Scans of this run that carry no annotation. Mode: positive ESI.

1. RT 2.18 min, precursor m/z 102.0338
<peaks>
75.0046 3
79.0176 39
79.0766 3
80.0190 8
80.8982 3
82.0197 5
84.9589 11
88.0231 100
88.0730 4
89.0178 6
91.0299 10
97.0292 33
99.9338 4
100.0318 14
</peaks>

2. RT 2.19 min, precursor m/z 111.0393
<peaks>
79.0173 45
88.0219 100
88.0357 78
96.0236 63
97.0257 84
100.0471 24
</peaks>

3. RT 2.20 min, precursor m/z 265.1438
<peaks>
78.0868 24
105.0336 19
110.0747 18
119.0837 18
120.0817 20
125.0603 18
130.0654 18
133.1055 19
139.0611 18
151.0382 19
152.9574 19
165.1385 19
165.8982 19
166.1210 20
169.0474 32
171.1179 20
175.0425 20
175.1109 35
185.1321 17
187.1149 18
193.1238 20
197.0336 18
199.0761 18
201.1314 33
208.1253 17
212.1544 23
216.0614 18
219.0643 17
229.1213 24
247.0762 17
247.1367 31
249.1808 18
250.1043 19
251.0737 18
253.0370 20
265.1425 100
</peaks>

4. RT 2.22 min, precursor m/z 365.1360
<peaks>
100.9919 33
120.1056 34
125.0626 34
151.1188 38
167.0269 40
179.0343 51
182.0638 33
185.0790 36
185.1105 49
189.0457 41
191.1231 37
207.0549 33
213.0937 35
245.0553 34
245.0771 33
247.1075 40
251.0800 32
259.0597 42
260.1003 33
266.0401 33
271.0739 32
277.1303 40
279.0898 41
280.0705 38
284.0775 33
289.1363 36
289.1870 34
292.1054 38
307.0876 83
321.1211 100
322.2089 40
348.1809 35
349.1219 41
358.1584 32
359.2617 37
363.1439 49
</peaks>

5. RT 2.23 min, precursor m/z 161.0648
<peaks>
84.9615 21
95.0829 20
97.0648 19
97.9659 22
104.0274 19
106.9824 15
107.0523 25
109.0258 20
115.0781 22
116.0313 22
119.0034 12
120.0554 22
120.9962 19
123.0805 8
125.0981 24
126.0427 22
130.0495 16
131.8582 7
137.9636 2
137.9893 13
138.0337 27
138.9883 40
139.0494 22
139.9850 56
141.9575 20
142.9635 15
143.0779 18
148.0501 13
156.0613 28
161.0653 100
</peaks>

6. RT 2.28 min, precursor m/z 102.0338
<peaks>
79.0190 51
84.9571 46
84.9754 39
88.0231 100
88.1215 19
89.0253 29
91.0268 28
95.9496 8
96.9943 13
97.0265 59
97.9502 8
98.0211 6
98.0368 31
</peaks>

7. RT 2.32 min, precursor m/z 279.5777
<peaks>
96.9630 23
105.0357 22
110.9756 21
123.0784 22
128.9861 23
134.0223 24
149.0194 21
153.0620 23
161.9451 22
171.9628 23
185.0779 57
188.9852 21
196.0720 29
202.0481 24
208.0708 21
209.0758 22
210.9110 27
218.9260 23
220.0660 22
221.0975 22
223.0519 38
225.1532 23
232.0614 34
233.1374 21
241.0600 24
241.1310 32
243.0210 21
251.0727 54
259.0637 100
263.0457 24
263.1167 29
268.0735 100
269.0678 23
269.1265 27
275.0393 23
277.0779 68
</peaks>

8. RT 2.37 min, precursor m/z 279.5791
<peaks>
91.0515 16
97.0275 15
98.9724 15
110.9756 27
122.9836 15
126.0496 15
128.9839 15
131.0514 17
141.0588 17
143.1088 16
143.9997 17
153.0547 16
164.9931 16
165.0595 15
170.0883 16
175.0480 16
179.0744 19
185.0801 51
192.0617 19
197.0059 17
197.0812 17
202.0553 31
207.1543 17
219.0208 16
223.0533 29
223.0937 16
246.0774 17
251.0820 16
253.1574 18
259.0667 52
259.0943 17
261.1102 16
268.0698 100
268.1230 17
277.0814 16
278.0515 15
</peaks>

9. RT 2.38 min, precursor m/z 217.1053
<peaks>
83.0873 37
85.0653 32
97.0982 19
98.0704 21
109.0654 19
111.0594 23
111.0782 31
115.0739 14
117.0681 20
129.9862 16
135.0786 19
136.0880 16
139.0766 23
145.0083 22
155.1216 21
156.0615 20
158.0847 47
161.0609 16
170.1298 27
173.0414 34
173.1094 20
175.0499 23
178.9973 20
180.0762 15
181.0841 24
185.0322 29
194.0230 14
195.0451 30
197.1064 19
198.1489 14
200.1015 17
204.0583 23
204.9994 27
205.0222 19
207.1085 29
217.1057 100
</peaks>

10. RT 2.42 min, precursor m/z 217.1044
<peaks>
84.9571 27
105.0347 24
113.0060 28
133.9671 19
152.0834 19
158.0798 25
160.9866 28
163.0782 22
164.8092 13
170.0546 21
173.1016 18
176.9285 18
176.9867 15
177.7996 12
177.8341 5
177.9720 14
178.0011 12
181.0861 21
182.0881 9
184.0923 28
194.0008 14
195.0323 4
195.9496 28
198.1069 18
198.1461 38
199.0651 12
199.0903 24
199.1408 11
208.1312 19
214.9233 8
215.0137 21
215.0341 17
217.1069 100
</peaks>

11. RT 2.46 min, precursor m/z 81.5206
<peaks>
77.9008 44
79.0174 100
</peaks>

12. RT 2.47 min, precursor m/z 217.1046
<peaks>
78.0588 28
84.9554 22
102.0498 22
106.0366 21
111.0783 33
123.0432 18
125.0983 22
130.0474 31
137.0941 19
139.0730 22
139.9654 24
144.0809 29
144.1036 23
146.0612 26
154.9880 33
157.0791 30
158.0574 21
158.0824 28
166.0751 31
166.1341 28
168.1054 25
171.9865 26
175.9356 41
181.1236 23
184.0654 28
189.0182 21
193.9400 19
195.0296 31
195.0518 22
197.0115 26
199.0988 29
205.0365 20
211.2001 20
217.1047 100
</peaks>

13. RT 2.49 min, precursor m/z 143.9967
<peaks>
84.9598 72
85.0685 66
88.0245 61
99.9557 23
100.0292 8
102.0075 36
104.0073 37
115.0461 33
120.0446 51
120.9875 51
121.0247 53
121.9676 78
122.0175 89
124.9692 46
125.1021 92
125.9839 100
127.0762 52
131.9588 40
143.9961 43
</peaks>

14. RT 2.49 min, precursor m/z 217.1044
<peaks>
93.0851 19
97.9896 15
105.0337 34
109.0653 22
115.9821 7
129.0561 23
129.0900 14
135.9279 14
139.0752 17
144.0998 4
147.0769 16
153.0903 15
155.1042 12
158.0922 11
165.0721 25
172.1011 16
183.1035 10
186.8349 5
193.0078 10
194.0533 15
195.0461 13
195.0711 19
196.0414 20
196.0620 23
197.0113 11
199.9496 17
200.0958 14
204.0610 13
204.9395 10
205.0192 22
205.0733 17
206.0739 12
207.0511 10
209.0700 15
210.0918 15
217.1040 100
</peaks>

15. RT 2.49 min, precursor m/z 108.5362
<peaks>
87.0058 100
96.0080 60
98.0172 70
106.0426 84
</peaks>

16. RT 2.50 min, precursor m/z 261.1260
<peaks>
86.0952 47
99.0493 42
121.0990 47
125.0982 58
127.0806 51
131.0445 49
137.0707 42
144.9914 42
151.1151 45
168.0640 46
169.0862 40
178.1284 46
179.0716 50
180.0707 48
182.1202 67
186.1589 44
187.0198 66
189.0427 48
201.0757 44
203.0129 41
203.0352 100
205.0875 41
207.1341 41
208.1483 85
209.1210 90
216.8922 50
228.9820 44
230.0784 40
234.9868 46
239.0147 60
242.1137 54
243.1310 50
245.0709 47
245.1456 63
251.1683 61
259.1137 46
</peaks>

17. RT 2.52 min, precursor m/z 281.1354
<peaks>
86.0952 18
95.0849 18
109.0300 19
109.0612 25
135.0808 22
139.0493 21
139.1127 22
157.1038 21
167.0731 20
175.1425 21
176.0804 24
177.1294 26
187.0632 21
189.1246 21
190.0855 24
191.1588 19
195.0405 19
207.1369 23
211.0554 27
219.1320 20
221.0994 20
225.1144 19
236.8954 22
239.0638 21
240.0865 18
244.0169 21
251.0863 25
253.0085 23
253.0307 20
253.1287 21
259.0587 31
265.1418 21
266.1471 25
268.0772 32
270.9887 23
281.1374 100
</peaks>

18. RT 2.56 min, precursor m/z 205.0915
<peaks>
105.0317 34
111.0825 18
114.9268 27
133.0688 17
140.0570 30
141.0851 20
142.9661 16
144.1047 23
145.0849 20
149.0899 17
153.1445 18
157.0242 21
158.0173 12
159.0060 13
160.1060 19
160.9902 15
161.0621 34
169.0955 23
171.1062 20
172.0490 21
178.9972 13
182.0451 20
183.0776 34
185.0484 26
186.0803 16
186.9166 15
186.9628 18
187.0903 21
189.0455 16
189.1275 12
191.0848 18
194.0922 18
195.0488 21
198.0845 25
205.0921 100
</peaks>

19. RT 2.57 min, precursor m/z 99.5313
<peaks>
79.0245 42
82.9949 40
88.0235 100
89.0197 44
96.0100 54
96.9533 9
97.0264 91
97.9916 42
</peaks>

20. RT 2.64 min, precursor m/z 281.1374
<peaks>
98.9782 22
99.0810 18
108.0586 19
123.0762 12
125.0671 14
133.0803 15
139.1550 12
143.1088 12
147.1180 12
162.0617 18
167.0450 19
174.0734 14
183.0633 19
184.0680 17
186.9791 13
189.0073 16
191.1398 14
195.8384 14
203.0683 27
221.0655 14
230.0755 21
238.0629 18
238.0967 16
239.1624 12
241.0385 14
246.0681 13
249.1182 17
250.0731 15
251.1180 15
255.0971 13
257.0856 17
261.0730 18
263.0201 14
263.1153 14
272.1128 12
281.1359 100
</peaks>

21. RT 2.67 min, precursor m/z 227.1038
<peaks>
105.0306 15
105.0704 15
109.0675 15
111.0845 20
126.9709 18
133.0597 17
135.1132 19
140.0241 16
142.0476 15
146.0660 21
149.0596 15
153.0559 34
154.1252 20
158.0673 17
159.0110 17
161.0636 17
162.0110 14
163.9400 15
167.1099 16
170.1220 15
172.0359 20
176.0674 16
184.9727 20
187.0307 15
191.1012 14
195.0573 18
198.1824 15
199.0145 14
203.0966 21
205.0962 15
206.0368 15
209.1549 15
210.0833 18
211.0950 14
216.0615 18
227.1042 100
</peaks>

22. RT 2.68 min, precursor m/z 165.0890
<peaks>
84.9700 23
86.9608 15
93.0218 29
102.9676 25
119.0035 25
120.0794 20
124.0863 20
125.0938 20
125.9827 23
135.0607 27
136.0531 23
137.0661 14
140.9832 18
142.9764 15
145.0534 34
145.0580 30
147.0769 19
149.0170 23
149.9870 12
151.8040 8
152.0540 32
154.0611 17
162.0604 26
163.0300 22
165.0881 100
</peaks>

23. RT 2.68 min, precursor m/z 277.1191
<peaks>
96.0587 44
97.1079 32
105.0337 36
120.0790 100
127.0404 37
139.0731 29
145.1016 31
148.0405 35
149.0243 39
160.9902 35
165.0569 40
166.0892 47
167.0844 67
177.0184 30
186.0830 40
186.1101 32
187.1041 29
191.0133 27
207.0598 27
211.9750 27
215.0661 34
223.1307 37
231.1132 44
233.0677 29
235.0935 32
237.0700 27
241.1412 54
241.9592 29
242.0767 43
243.1110 36
254.9510 39
255.0589 34
258.1705 28
259.0934 34
259.1187 33
261.1179 36
</peaks>

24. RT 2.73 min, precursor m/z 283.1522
<peaks>
85.1042 50
87.0517 58
97.1021 75
101.0600 53
123.0817 60
135.0809 56
145.1016 58
149.0923 60
155.1067 51
158.9935 51
159.0487 60
167.1426 53
177.1030 51
178.9946 55
185.1242 54
187.1314 56
189.0920 62
199.9356 69
207.0941 51
221.0594 62
223.1293 52
229.1205 62
234.0369 51
239.0815 51
243.1420 59
249.0617 58
250.1548 51
255.0317 75
257.0410 84
258.1418 51
261.0729 62
262.1148 72
265.1379 58
276.0460 58
277.1471 53
281.1367 100
</peaks>

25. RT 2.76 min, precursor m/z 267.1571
<peaks>
93.0717 11
94.0717 12
104.9156 15
105.0398 11
115.0505 14
126.0429 14
129.1013 10
139.1127 13
143.0826 12
173.0937 15
175.1163 13
180.1455 10
181.0646 12
186.1141 10
191.0985 11
192.0203 14
197.0951 12
199.0622 12
213.1142 12
218.1048 10
221.1203 14
225.0280 14
229.1055 13
230.0906 10
231.1413 17
236.1495 11
238.0997 12
238.1242 14
238.9594 12
248.8829 10
249.1046 12
249.1497 18
252.1019 12
257.0409 10
258.1131 12
267.1577 100
</peaks>

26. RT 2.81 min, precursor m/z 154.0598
<peaks>
80.9931 3
83.0458 3
98.9743 4
101.0381 7
103.9607 6
105.0328 4
109.0402 4
109.1050 3
110.0478 3
111.0218 5
121.0467 6
123.0587 4
125.0584 4
126.0408 3
127.0359 18
128.0392 13
132.0549 3
134.0501 4
141.0517 8
142.0501 4
142.0856 4
144.0571 4
151.0375 11
152.0395 4
154.0595 100
</peaks>

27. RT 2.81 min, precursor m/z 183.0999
<peaks>
97.9709 59
107.0464 29
107.0846 34
108.0835 21
109.1029 21
111.0197 36
113.9634 25
121.0445 23
121.1014 21
122.0485 21
123.0830 28
123.1139 28
125.0350 27
130.0294 36
136.9592 23
137.0966 22
139.0121 21
141.0448 21
141.9587 31
143.0067 21
144.0046 28
151.0604 30
151.0800 21
152.0566 31
154.9807 24
155.1119 25
157.0866 20
159.0639 31
159.9714 29
162.0112 25
162.0643 32
164.1108 26
165.0928 51
166.0957 21
169.0581 49
183.1016 100
</peaks>

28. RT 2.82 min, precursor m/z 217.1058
<peaks>
107.0484 16
107.0854 5
112.0465 13
129.0608 16
132.1075 14
133.0507 19
133.0942 18
137.0953 17
148.9784 12
153.0936 18
154.0292 19
157.0443 18
158.9912 10
160.9904 18
162.0770 13
172.8141 19
173.8638 5
181.0568 14
181.1200 32
181.1451 17
183.1361 12
187.0663 14
195.0714 20
196.1280 27
196.2283 6
198.0511 15
199.0737 15
199.0961 12
200.0989 16
200.9463 13
201.0929 17
209.0359 15
215.0197 19
217.1049 100
</peaks>

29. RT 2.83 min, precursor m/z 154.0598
<peaks>
83.0457 5
86.8719 2
91.0554 3
98.9782 3
101.0372 3
107.0257 3
109.0461 5
113.9676 3
116.0464 3
119.0556 3
121.0470 7
127.0360 34
128.0384 5
129.0427 2
131.0538 3
136.0586 3
141.0526 12
143.0613 2
150.0431 3
150.8796 4
151.0354 6
152.0075 3
154.0596 100
</peaks>

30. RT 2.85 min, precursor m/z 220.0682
<peaks>
87.0425 61
105.0358 41
107.8975 69
109.0273 57
111.0427 48
121.1035 62
123.0256 62
124.0044 47
140.0359 55
162.0111 38
164.0980 66
170.1091 77
172.9526 34
174.0682 53
174.9902 35
175.0664 20
178.9973 40
179.9002 56
182.9988 48
183.0845 48
183.0923 41
185.0648 43
187.1070 71
189.0893 60
190.0748 21
193.0495 20
198.0342 40
198.9894 39
200.0634 66
201.0984 44
207.9363 43
209.0760 45
210.0863 54
215.0429 41
218.1239 34
220.0694 100
</peaks>

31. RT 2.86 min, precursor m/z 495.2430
<peaks>
115.0867 17
145.0501 29
151.0431 22
153.1282 100
153.1579 21
154.1338 23
157.0939 18
161.0609 17
163.0590 36
186.1155 19
191.0902 20
230.0724 17
252.1335 16
263.0620 17
265.1425 38
267.1561 33
268.1143 21
276.1285 18
295.1283 26
313.0871 26
318.1357 17
325.1180 17
387.1219 18
391.1301 16
395.2340 20
401.0656 17
403.6739 21
406.1342 19
409.1971 32
417.1096 18
420.1280 19
435.2250 19
437.2301 17
474.8963 18
493.1837 26
493.2534 25
</peaks>

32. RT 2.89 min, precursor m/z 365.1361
<peaks>
113.0567 12
129.0720 15
145.0753 20
155.0746 17
157.0516 16
166.0879 17
181.0673 15
181.0861 13
181.1235 13
215.0632 14
215.1157 17
224.1045 15
228.1225 16
231.1413 15
237.7715 14
238.0807 19
240.1411 17
250.9983 12
253.0878 14
265.0489 13
273.1698 12
274.0742 14
277.0842 14
302.0844 13
305.1016 16
307.0530 23
307.1109 38
318.2032 13
319.0691 13
321.1714 15
324.0246 12
340.1278 16
343.1080 16
349.2007 13
354.1365 13
365.1386 100
</peaks>

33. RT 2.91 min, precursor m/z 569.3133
<peaks>
133.0872 5
167.0707 5
175.1006 5
204.0754 8
205.0820 5
205.1190 5
207.1085 6
225.0968 5
249.1102 23
251.1249 7
255.0749 5
267.1225 23
267.1578 5
281.1399 4
286.0886 5
287.1118 5
289.1028 5
296.1086 5
304.1579 5
307.1125 6
307.1534 9
317.1389 8
323.1163 5
325.1629 5
337.0994 7
356.2200 5
366.1458 5
367.2156 5
388.1595 5
413.0956 5
435.1715 5
506.1897 6
508.4043 5
529.7425 5
559.7017 5
569.3167 100
</peaks>

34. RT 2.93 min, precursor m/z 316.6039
<peaks>
105.0302 29
106.0428 22
113.1350 19
131.0902 17
149.0594 100
169.1027 19
174.0761 18
177.0132 23
177.0767 17
187.0716 32
188.0853 19
193.9843 20
199.0680 19
200.0369 19
208.0223 20
213.0620 19
229.0755 40
232.0018 19
234.0948 26
234.1983 17
236.1527 21
237.0202 17
239.0781 21
251.0602 17
252.0894 19
258.0845 17
261.0795 19
265.0361 19
267.0726 17
269.0909 36
279.0504 17
296.0949 17
297.0879 19
305.0980 48
306.1044 18
314.1025 17
</peaks>

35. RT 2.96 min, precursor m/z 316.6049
<peaks>
91.0876 24
98.9786 15
109.0156 15
133.0673 17
140.0842 14
149.0597 100
150.0630 30
177.0053 14
177.0529 27
181.0520 15
185.0080 15
199.0792 18
207.0971 16
211.1712 14
212.0881 17
215.0537 17
220.0249 16
223.0730 15
224.0659 19
227.1927 14
233.0709 14
238.0876 14
246.1243 14
263.0880 18
263.1234 16
271.1103 14
275.0693 19
279.0936 17
279.1341 18
289.0353 16
296.0916 17
297.1051 15
298.0997 17
301.0626 14
308.1167 14
312.8812 17
</peaks>

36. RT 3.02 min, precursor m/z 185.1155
<peaks>
80.0066 25
84.9572 21
93.0698 27
95.0850 24
97.9956 26
99.0692 24
111.0427 24
114.9631 22
115.1124 35
123.0388 25
126.9710 23
127.0942 25
129.0359 20
131.0811 25
139.0425 37
139.1141 32
141.9955 20
144.0050 39
145.0035 32
149.0147 33
151.0775 34
153.1126 21
161.0816 33
161.9681 21
162.0090 33
162.1073 35
163.1141 94
167.1016 28
169.0890 24
173.9817 26
174.9717 24
180.0336 24
181.0139 29
181.1196 20
182.0721 25
185.1178 100
</peaks>

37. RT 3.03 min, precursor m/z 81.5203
<peaks>
79.0165 100
79.5147 100
</peaks>

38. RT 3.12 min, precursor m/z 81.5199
<peaks>
79.0176 100
79.3853 33
</peaks>

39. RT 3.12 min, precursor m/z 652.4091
<peaks>
101.0599 45
133.0846 48
133.1078 50
176.9919 54
177.1143 46
189.1248 46
205.0848 44
215.1273 75
235.1006 100
237.0088 50
251.1053 44
265.1136 50
267.1530 46
292.1123 44
309.1587 45
335.2248 46
337.1078 95
338.1104 54
346.1714 46
351.1385 47
351.1770 81
352.1750 50
367.2066 92
383.2005 45
393.1802 57
407.1698 46
431.1493 58
461.1373 45
479.2736 49
494.1645 57
573.3456 49
614.0401 48
635.3851 66
638.3225 45
642.5791 49
652.4025 78
</peaks>

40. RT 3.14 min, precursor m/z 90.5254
<peaks>
79.0165 76
88.0246 100
89.0178 62
</peaks>

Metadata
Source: Homo sapiens
Instrument: maXis (Bruker Daltonics maXis series)
Preparation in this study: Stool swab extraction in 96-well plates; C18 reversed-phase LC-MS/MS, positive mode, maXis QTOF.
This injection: material: human stool
Study: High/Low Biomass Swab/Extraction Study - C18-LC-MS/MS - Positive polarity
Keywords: HighBiomass, LowBiomass
